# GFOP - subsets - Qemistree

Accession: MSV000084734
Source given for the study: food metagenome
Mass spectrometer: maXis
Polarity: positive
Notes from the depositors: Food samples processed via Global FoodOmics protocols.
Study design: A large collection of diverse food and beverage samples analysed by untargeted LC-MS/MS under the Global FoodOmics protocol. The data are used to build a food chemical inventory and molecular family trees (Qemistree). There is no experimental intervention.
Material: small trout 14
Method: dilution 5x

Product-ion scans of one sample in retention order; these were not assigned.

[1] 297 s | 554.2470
148.0059:5 395.2608:3 413.2708:2 475.3366:3 484.2555:5 500.2114:4 502.2579:3 518.2224:3 520.2726:4 536.2379:11 537.2350:2 538.2349:2 538.2791:2 554.2465:100

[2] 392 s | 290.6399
104.1076:53 112.9909:29 131.0026:38 139.0324:29 149.0135:25 154.9430:27 172.9504:26 180.9577:34 184.0739:100 190.9648:36 198.9688:46 216.9780:50 228.9822:25 240.1028:26

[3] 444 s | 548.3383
104.1076:24 125.0011:7 140.0718:5 184.0740:100 185.0763:7 258.1078:4 313.2780:5 315.1630:9 333.2789:16 365.3074:8 407.3155:21 408.3196:5 505.2968:9 531.3668:6

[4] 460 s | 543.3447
104.1068:37 146.9824:13 184.0757:5 247.2033:3 341.1789:11 341.3050:15 342.1846:4 443.2600:4 487.2784:100 488.2815:16 506.2997:3 506.3619:7 513.8065:4 543.3445:8

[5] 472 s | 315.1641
115.9825:4 128.9857:4 141.0265:4 149.0629:7 155.0365:5 169.0572:4 185.0504:5 203.0579:4 215.0602:4 237.0819:5 282.1123:5 315.1635:100

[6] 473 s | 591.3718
315.1627:100 316.1657:19 317.1717:5 333.1762:34 334.1749:7

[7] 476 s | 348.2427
112.0284:11 131.0057:8 135.1178:9 149.0145:20 167.0237:10 193.1203:4 219.2057:5 223.0466:15 230.1357:5 293.1794:7 311.1908:100 312.1919:14 329.2009:63 330.2025:7

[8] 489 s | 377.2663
95.0835:2 105.0722:5 123.1168:3 147.1159:2 149.0129:3 287.2450:2 337.2046:12 338.2133:4 341.1749:5 377.2650:100

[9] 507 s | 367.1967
135.1214:3 145.0993:3 169.0524:5 227.0447:3 255.0961:6 309.2763:3 329.2471:12 367.1953:100

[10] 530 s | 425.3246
95.0858:4 107.0828:4 109.1023:6 123.0821:8 123.1163:4 149.0973:4 179.1453:18 184.0714:4 277.2186:10 305.2839:7 333.2794:100 334.2839:32 351.2814:5 425.3244:35

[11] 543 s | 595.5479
117.0728:3 131.0902:3 184.0713:2 313.2932:3 325.2556:4 331.3040:3 343.2656:4 344.2719:1 577.5359:11 578.5353:5 579.5476:3 593.3820:2 595.5476:100

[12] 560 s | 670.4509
184.0728:18 667.4053:10 668.4000:3 670.4552:100

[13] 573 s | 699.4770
184.0740:12 699.4745:100

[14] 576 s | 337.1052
256.2669:15 298.3106:100 299.3138:14

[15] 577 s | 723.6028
184.0733:26 185.0761:2 413.3084:1 720.5913:2 721.4927:2 723.6001:100

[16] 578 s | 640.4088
617.3946:10 617.9102:8 618.4161:6 637.4139:4 640.4096:100

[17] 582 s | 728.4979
184.0745:55 337.2733:3 339.2912:4 726.5089:4 728.4967:100

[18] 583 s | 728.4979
184.0737:47 185.0749:2 339.2859:4 389.2510:2 505.3356:2 726.4285:2 726.5330:3 728.4976:100

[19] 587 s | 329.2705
86.0980:15 124.9995:12 184.0743:100 185.0751:7 235.8954:5 264.2701:63 265.2718:13

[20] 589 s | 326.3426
74.0641:3 124.9968:5 184.0744:24 228.8909:4 238.8759:4 264.2706:8 265.2743:3 284.2904:5 324.3265:5 326.3423:100

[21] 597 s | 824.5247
117.0702:3 119.0860:3 131.0861:5 133.1020:3 145.1015:4 184.0735:45 201.1623:3 354.2809:6 373.2736:3 385.2734:11 386.2787:3 683.5032:100 684.5065:56 685.5110:15

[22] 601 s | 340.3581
88.0771:11 89.0826:1 125.0002:1 184.0738:4 264.2675:2 270.3221:1 338.3416:4 340.3578:100

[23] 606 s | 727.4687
184.0737:22 203.1256:2 299.2628:3 337.2647:2 339.2915:4 417.2341:2 583.4800:6 584.4695:3 649.4241:2 704.4773:3 704.9633:4 705.4699:2 725.4794:3 727.4708:100

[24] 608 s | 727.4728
87.0428:1 184.0733:12 264.2707:2 337.2735:2 339.2913:3 417.2535:2 583.4693:2 704.4692:3 704.9688:2 705.4636:2 705.9789:1 725.4776:2 727.4716:100

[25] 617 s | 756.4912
184.0743:33 185.0762:3 339.2821:1 417.2473:2 475.2920:2 533.3245:2 621.4874:2 649.4111:1 733.4932:6 734.0022:2 734.9932:1 753.5257:3 756.4919:100

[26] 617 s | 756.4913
87.0442:2 157.1211:1 184.0739:28 185.0786:3 359.2055:1 475.2890:1 621.4877:2 649.4216:1 733.4872:4 733.9886:4 734.4945:2 734.9951:1 753.5346:2 756.4933:100

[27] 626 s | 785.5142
86.0964:1 125.0004:1 133.1052:1 184.0736:100 185.0761:7 186.0788:2 337.2753:2 417.2474:1 647.5031:29 648.5060:11 762.5214:1 763.0025:2 765.4905:1 785.5129:63

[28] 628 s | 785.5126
119.0875:1 164.0086:2 184.0737:100 185.0774:6 263.2382:2 337.2672:2 533.3309:1 647.5014:23 648.5070:9 649.4032:1 762.5109:5 763.0049:2 763.5084:1 785.5126:80

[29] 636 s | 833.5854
117.0908:10 175.1321:9 184.0743:100 185.0772:9 389.2553:9 447.2912:12 505.3342:10 563.3783:7 621.4076:8 679.4647:7 697.5201:7 737.4871:9 793.4777:7 830.5667:12

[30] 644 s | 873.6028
117.0919:1 146.9830:1 184.0730:14 389.2516:1 575.5052:6 576.5086:3 577.5210:2 603.5341:2 621.4227:1 693.4779:1 737.4924:1 853.5842:1 871.7334:6 873.6010:100

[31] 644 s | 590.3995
310.3163:8 587.5482:6 588.5458:5 590.3981:100

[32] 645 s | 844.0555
133.1006:2 157.1235:2 184.0713:4 417.2473:4 475.2940:2 533.3252:2 699.5349:21 700.5386:16 701.5453:5 702.5436:2 707.4427:2 820.5411:2 841.5805:2 844.0554:100

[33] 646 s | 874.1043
184.0737:13 505.3360:1 563.3801:1 575.4995:5 576.5011:1 601.5200:2 603.5246:2 604.5333:2 621.3970:2 679.4714:1 737.5007:1 871.7409:6 872.5889:8 874.1033:100

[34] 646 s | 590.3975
310.3125:9 587.5512:7 588.3999:5 588.5437:5 590.3962:100

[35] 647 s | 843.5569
87.0426:1 157.1250:1 184.0710:2 417.2427:2 475.2938:2 533.3260:2 591.3657:2 649.4117:2 699.5347:13 700.5406:8 701.5452:3 707.4531:1 841.0781:1 843.5562:100

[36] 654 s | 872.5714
184.0728:7 229.1439:2 475.2849:3 533.3358:2 575.5026:4 591.3821:3 603.5320:4 649.4026:2 707.4600:3 765.4938:3 849.5754:2 850.0719:2 870.5790:2 872.5748:100

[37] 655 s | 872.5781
87.0451:2 184.0733:3 200.1183:2 417.2448:2 475.2881:3 533.3358:2 575.5035:2 591.3712:2 735.5045:2 765.4910:2 823.5301:2 850.0721:2 870.5983:2 872.5739:100

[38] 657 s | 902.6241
117.0932:2 175.1319:2 186.1236:2 215.1472:2 505.3392:2 563.3758:2 601.5193:2 679.4619:2 735.5009:7 736.5054:3 737.4965:2 898.7490:3 899.7528:2 902.6224:100

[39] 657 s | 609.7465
280.2621:14 281.2667:4 310.3114:4 609.7476:100

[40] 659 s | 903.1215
505.3283:2 603.5334:3 621.4052:2 719.5015:2 737.4963:1 899.7661:3 901.6071:9 903.1234:100

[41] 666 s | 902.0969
200.1203:1 417.2496:2 475.2875:1 533.3366:1 591.3716:1 649.4092:2 707.4575:2 765.4989:2 878.5853:1 879.6033:1 881.5720:1 898.7537:2 899.6109:2 902.0977:100

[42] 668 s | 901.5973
87.0454:2 200.1203:2 475.2945:2 533.3329:2 591.3731:2 649.4109:4 661.4727:1 707.4558:2 878.5821:1 897.7285:1 898.7507:4 899.6176:2 899.7632:2 901.5965:100

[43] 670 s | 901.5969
87.0453:2 117.0933:3 475.2880:3 591.3742:3 603.5390:3 649.4177:2 707.4531:3 765.5035:2 897.7443:4 898.7405:4 901.5959:100

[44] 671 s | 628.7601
447.2980:3 585.5201:4 625.3057:4 625.3934:3 626.3099:3 626.4127:3 628.7587:100

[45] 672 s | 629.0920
117.0875:2 351.2283:2 625.4150:3 629.0931:100

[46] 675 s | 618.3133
333.0676:92 334.0703:15 335.0660:37 393.9728:14 413.9779:10 455.9871:13 475.9951:21 477.9915:34 521.2245:100 522.2286:26 523.2222:50 524.2270:12 540.0054:99 558.0171:35

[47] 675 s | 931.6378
117.0914:1 417.2510:2 533.3203:1 563.3744:1 591.3738:2 649.4116:1 707.4523:2 766.5077:2 823.5300:1 908.6119:2 928.1424:2 928.6440:5 931.6293:100

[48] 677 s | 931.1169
87.0440:1 157.1100:1 203.1305:1 229.1267:1 475.2995:2 533.3259:1 591.3736:3 649.4155:1 765.4976:1 766.5032:1 823.5432:2 881.5769:1 928.6504:2 931.1180:100

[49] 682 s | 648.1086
264.2691:6 648.1060:100

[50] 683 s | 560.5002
310.3130:4 560.5038:100

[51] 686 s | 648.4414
264.2623:2 438.2992:2 497.3288:2 505.3355:2 621.4201:2 632.4229:2 648.4408:100

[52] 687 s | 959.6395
87.0438:2 157.1217:2 200.1173:2 417.2416:2 563.3769:2 591.3743:2 707.4396:2 765.4933:3 957.6847:2 959.6387:100

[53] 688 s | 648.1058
264.2689:3 429.2823:2 447.2892:2 467.3063:3 505.3343:2 525.3515:2 632.4261:3 648.1047:100

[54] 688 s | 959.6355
87.0442:1 200.1201:2 389.2518:2 417.2480:2 533.3273:3 591.3762:2 649.4062:2 707.4641:2 823.5244:2 957.1645:2 957.6600:4 959.6382:100

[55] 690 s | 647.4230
632.0970:6 632.4183:8 647.4222:100

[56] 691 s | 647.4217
115.9641:9 264.2702:15 587.4678:7 632.0870:8 647.4246:100

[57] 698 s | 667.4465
339.2850:7 664.5004:12 665.5092:5 667.4496:100

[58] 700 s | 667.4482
651.4366:5 651.7660:3 652.1037:4 661.8316:2 664.4951:7 665.5324:3 667.4488:100

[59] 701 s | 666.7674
339.2906:6 525.3509:8 651.4407:7 651.7678:7 666.7681:100

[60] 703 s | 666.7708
311.2948:6 409.2682:4 601.4785:5 651.4335:4 651.7780:5 662.5580:4 663.4603:5 666.7682:100

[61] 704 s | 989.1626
533.3331:3 621.4305:3 707.4596:4 986.6886:3 989.1615:100

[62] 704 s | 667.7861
389.2537:1 447.2931:1 475.3019:1 505.3432:2 563.3786:2 621.4157:2 651.4345:2 652.1014:2 652.4396:1 665.5173:2 667.7883:100

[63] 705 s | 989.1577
157.1226:3 989.1616:100

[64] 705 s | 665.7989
525.3581:67 551.3355:52 552.3205:62 607.3900:100 651.4309:51 652.1027:49

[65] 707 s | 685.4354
685.2599:1 685.4358:100

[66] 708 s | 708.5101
439.2082:9 495.2669:61 496.2708:20 551.3294:86 552.3334:39 553.3344:5 607.3924:100 608.3950:48 609.3982:7 639.5042:4 663.4552:91 664.4555:47 665.4614:8 708.5095:7

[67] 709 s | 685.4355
685.4351:100

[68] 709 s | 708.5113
439.2025:9 495.2675:65 496.2716:20 497.2759:3 551.3286:100 552.3319:33 553.3336:5 607.3917:99 608.3949:48 609.3984:9 663.4525:91 664.4581:45 665.4629:10 708.5143:4

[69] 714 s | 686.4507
671.1135:5 671.4425:4 683.4265:6 686.4506:100

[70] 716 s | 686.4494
615.5005:9 616.5012:4 670.7822:8 671.1226:9 671.4586:5 683.4200:5 686.4523:100

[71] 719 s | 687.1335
615.4958:17 616.4966:19 617.5050:5 618.5146:3 670.7786:8 671.1208:3 684.4358:3 685.4355:24 687.1341:100

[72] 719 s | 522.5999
521.3069:7 522.5976:100

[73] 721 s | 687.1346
409.2655:2 615.4968:9 616.4965:14 617.5042:4 671.4605:2 685.4338:19 687.1346:100

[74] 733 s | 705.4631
690.1251:5 690.4691:7 705.4603:100

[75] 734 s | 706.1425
641.5098:6 690.8016:6 706.1405:100

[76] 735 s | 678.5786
675.5292:5 678.5807:100

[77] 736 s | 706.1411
510.3334:5 690.4647:6 706.1396:100

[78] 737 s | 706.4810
705.4651:27 705.8008:27 706.1486:65 706.4808:100 706.8126:44

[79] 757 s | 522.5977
521.3060:4 522.5973:100

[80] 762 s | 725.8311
685.4398:5 725.8292:100

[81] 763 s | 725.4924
685.4438:7 725.4919:100

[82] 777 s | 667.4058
666.7719:10 667.1028:10 667.4057:100
